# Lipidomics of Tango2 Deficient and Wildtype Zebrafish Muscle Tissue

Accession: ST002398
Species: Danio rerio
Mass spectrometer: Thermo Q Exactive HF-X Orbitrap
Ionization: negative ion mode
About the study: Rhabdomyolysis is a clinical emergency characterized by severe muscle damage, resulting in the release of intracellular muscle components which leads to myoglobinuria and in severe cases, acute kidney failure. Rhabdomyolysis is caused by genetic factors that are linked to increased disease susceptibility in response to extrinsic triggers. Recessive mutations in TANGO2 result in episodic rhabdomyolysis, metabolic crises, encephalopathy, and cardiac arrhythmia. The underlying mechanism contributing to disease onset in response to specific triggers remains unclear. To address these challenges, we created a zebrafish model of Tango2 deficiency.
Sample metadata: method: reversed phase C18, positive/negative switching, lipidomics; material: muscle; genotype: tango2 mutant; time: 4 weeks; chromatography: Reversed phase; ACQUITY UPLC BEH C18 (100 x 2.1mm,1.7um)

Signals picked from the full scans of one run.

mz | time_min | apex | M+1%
851.705 | 12.68 | 2.4e6 | -
976.702 | 12.68 | 1.6e6 | 54
953.698 | 12.68 | 1.4e6 | 52
1719.407 | 12.68 | 6.6e5 | 98
798.654 | 12.68 | 5.3e5 | -
218.842 | 12.68 | 4.2e5 | -
911.721 | 12.70 | 3.1e6 | -
731.729 | 12.70 | 2.2e6 | 48
718.612 | 12.70 | 1.8e6 | 47
761.740 | 12.70 | 1.8e6 | 52
771.483 | 12.70 | 1.7e6 | 42
863.610 | 12.70 | 7.2e5 | -
760.614 | 12.70 | 6.9e5 | -
664.627 | 12.72 | 3.9e6 | 44
709.613 | 12.72 | 3.4e6 | 24
842.713 | 12.72 | 2.9e6 | 62
390.375 | 12.72 | 2.7e6 | 27
1687.380 | 12.72 | 2.6e6 | 120
650.611 | 12.72 | 2.5e6 | -
218.849 | 12.72 | 1.9e6 | -
728.642 | 12.72 | 1.6e6 | 46
708.652 | 12.72 | 1.5e6 | 47
875.598 | 12.72 | 1.4e6 | 67
616.606 | 12.72 | 1.1e6 | -
990.720 | 12.72 | 1.0e6 | 67
1046.629 | 12.72 | 9.6e5 | -
1730.383 | 12.72 | 8.6e5 | 58
1742.380 | 12.72 | 7.3e5 | 111
787.540 | 12.72 | 7.2e5 | -
1704.371 | 12.72 | 5.7e5 | -
883.540 | 12.72 | 4.7e5 | -
833.614 | 12.72 | 4.5e5 | -
320.997 | 12.72 | 3.2e5 | -
864.659 | 12.74 | 3.9e6 | 52
1674.389 | 12.74 | 3.9e6 | 99
927.682 | 12.74 | 3.8e6 | 63
718.643 | 12.74 | 2.7e6 | -
672.632 | 12.74 | 2.5e6 | 55
817.803 | 12.74 | 1.5e6 | 48
878.688 | 12.74 | 1.1e6 | -
973.673 | 12.74 | 1.1e6 | 63
770.610 | 12.74 | 8.4e5 | -
925.601 | 12.74 | 7.3e5 | -
759.762 | 12.74 | 6.4e5 | -
744.593 | 12.74 | 6.0e5 | -
818.592 | 12.74 | 5.3e5 | -
521.531 | 12.74 | 5.2e5 | -
648.494 | 12.74 | 4.0e5 | -
732.510 | 12.74 | 2.6e5 | -
1439.906 | 12.76 | 1.9e6 | 107
1173.842 | 12.76 | 1.4e6 | -
293.179 | 12.76 | 7.5e5 | -
550.567 | 12.76 | 6.4e5 | -
716.529 | 12.76 | 5.4e5 | -
882.706 | 12.79 | 4.9e6 | 59
364.359 | 12.79 | 2.4e6 | -
988.715 | 12.79 | 1.6e6 | -
984.748 | 12.79 | 1.5e6 | -
992.734 | 12.79 | 1.2e6 | -
1489.920 | 12.79 | 1.2e6 | 117
638.611 | 12.79 | 1.1e6 | 47
1010.764 | 12.79 | 1.1e6 | 37
774.605 | 12.79 | 1.1e6 | -
765.524 | 12.79 | 9.6e5 | -
852.656 | 12.79 | 8.9e5 | 69
572.580 | 12.79 | 8.2e5 | -
590.590 | 12.79 | 7.7e5 | -
588.575 | 12.79 | 7.3e5 | -
820.517 | 12.79 | 3.7e5 | -
692.659 | 12.81 | 2.6e6 | 58
738.664 | 12.81 | 1.3e6 | 47
651.614 | 12.81 | 1.2e6 | -
978.759 | 12.81 | 7.3e5 | -
862.561 | 12.81 | 6.3e5 | -
471.025 | 12.81 | 3.6e5 | -
928.704 | 12.83 | 5.1e6 | 56
839.704 | 12.83 | 2.1e6 | -
868.681 | 12.83 | 1.9e6 | 60
900.730 | 12.83 | 1.5e6 | -
535.547 | 12.83 | 1.4e6 | 46
866.714 | 12.83 | 1.0e6 | 81
1002.756 | 12.83 | 9.6e5 | 56
918.675 | 12.83 | 6.1e5 | -
415.017 | 12.83 | 3.9e5 | -
866.595 | 12.83 | 3.3e5 | -
940.704 | 12.85 | 4.1e6 | -
972.720 | 12.85 | 2.1e6 | 50
730.640 | 12.85 | 1.2e6 | 36
919.678 | 12.85 | 9.9e5 | 55
951.614 | 12.85 | 6.8e5 | -
817.581 | 12.85 | 6.7e5 | -
832.666 | 12.85 | 4.2e5 | -
758.538 | 12.85 | 3.8e5 | -
353.201 | 12.85 | 3.4e5 | -
886.704 | 12.87 | 4.5e6 | -
816.651 | 12.87 | 3.0e6 | 52
793.659 | 12.87 | 2.1e6 | 55
696.611 | 12.87 | 7.3e5 | -
893.664 | 12.87 | 6.1e5 | -
954.719 | 12.87 | 5.3e5 | -
